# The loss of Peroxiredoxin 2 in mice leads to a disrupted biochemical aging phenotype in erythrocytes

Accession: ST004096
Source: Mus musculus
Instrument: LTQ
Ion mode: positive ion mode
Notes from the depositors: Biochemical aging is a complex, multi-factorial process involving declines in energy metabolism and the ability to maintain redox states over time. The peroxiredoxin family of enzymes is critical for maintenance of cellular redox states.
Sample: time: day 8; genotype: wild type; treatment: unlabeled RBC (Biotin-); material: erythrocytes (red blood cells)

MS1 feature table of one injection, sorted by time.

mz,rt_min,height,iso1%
275.2,3.36,7.6e3,-
208.1,3.36,2.8e4,-
216.2,3.38,2.1e4,-
312.2,3.38,1.1e4,-
294.4,3.39,9.1e3,-
278.2,3.39,2.1e4,-
253.1,3.39,8.2e3,-
284.2,3.41,1.1e4,-
341.2,3.41,8.3e3,-
608.4,3.41,2.0e4,33
408.3,3.41,8.9e3,-
608.3,3.42,3.6e4,19
192.1,3.42,3.1e4,-
146.1,3.43,2.5e4,-
252.1,3.43,8.4e3,-
622.3,3.44,2.5e4,22
193.1,3.44,1.8e4,-
307.2,3.44,8.4e3,-
160.2,3.45,1.5e4,-
385.4,3.45,1.1e4,-
149.0,3.45,5.4e4,-
157.1,3.45,2.6e4,-
162.1,3.45,1.7e4,-
176.1,3.47,3.2e4,-
101.2,3.47,9.8e3,-
274.1,3.47,9.0e3,-
159.1,3.47,2.8e4,-
155.1,3.47,2.0e4,-
158.1,3.47,1.6e4,-
128.2,3.47,1.6e4,-
453.9,3.47,1.5e4,-
126.2,3.48,7.9e3,-
410.3,3.49,1.7e4,-
175.0,3.50,3.5e4,-
294.0,3.50,7.5e3,-
464.0,3.50,3.2e4,31
177.0,3.50,2.6e4,-
335.2,3.50,1.5e4,-
119.1,3.50,1.3e4,-
470.1,3.50,8.1e3,-
